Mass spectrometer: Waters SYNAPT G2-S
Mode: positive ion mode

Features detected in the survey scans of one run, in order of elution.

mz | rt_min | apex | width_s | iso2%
497.980 | 6.55 | 2.5e2 | 39 | -
1057.309 | 6.55 | 2.3e2 | 21 | -
336.913 | 6.55 | 1.7e2 | 20 | -
346.220 | 6.59 | 2.2e2 | 15 | -
169.096 | 6.59 | 2.2e2 | 37 | -
215.255 | 6.59 | 2.0e2 | 33 | -
82.997 | 6.62 | 3.8e2 | 41 | -
948.283 | 6.62 | 3.0e2 | 20 | -
693.175 | 6.65 | 2.7e2 | 32 | -
571.594 | 6.65 | 2.6e2 | 22 | -
198.196 | 6.65 | 1.9e2 | 20 | -
168.147 | 6.65 | 1.6e2 | 10 | -
113.114 | 6.68 | 4.2e2 | 26 | -
195.121 | 6.68 | 4.0e2 | 53 | -
488.508 | 6.68 | 3.8e2 | 50 | -
295.213 | 6.68 | 3.0e2 | 37 | -
239.149 | 6.68 | 2.6e2 | 20 | -
537.165 | 6.68 | 2.5e2 | 26 | -
344.983 | 6.68 | 2.1e2 | 32 | -
221.148 | 6.68 | 1.8e2 | 13 | -
290.233 | 6.72 | 3.0e2 | 24 | -
394.438 | 6.72 | 2.8e2 | 18 | -
731.139 | 6.72 | 2.5e2 | 15 | -
179.116 | 6.72 | 2.1e2 | 17 | -
89.106 | 6.77 | 4.0e2 | 39 | -
243.217 | 6.77 | 3.3e2 | 34 | -
551.628 | 6.77 | 3.3e2 | 44 | -
262.980 | 6.77 | 3.2e2 | 67 | -
497.481 | 6.77 | 3.2e2 | 11 | -
503.104 | 6.77 | 3.2e2 | 30 | -
344.278 | 6.77 | 3.1e2 | 37 | -
837.233 | 6.77 | 2.7e2 | 37 | -
246.228 | 6.77 | 2.3e2 | 37 | -
590.422 | 6.77 | 1.9e2 | 13 | -
200.987 | 6.77 | 1.6e2 | 24 | -
75.091 | 6.80 | 4.3e2 | 50 | -
371.227 | 6.80 | 3.1e2 | 41 | -
476.306 | 6.80 | 2.9e2 | 8 | -
332.958 | 6.80 | 2.7e2 | 26 | -
151.085 | 6.80 | 1.9e2 | 9 | -
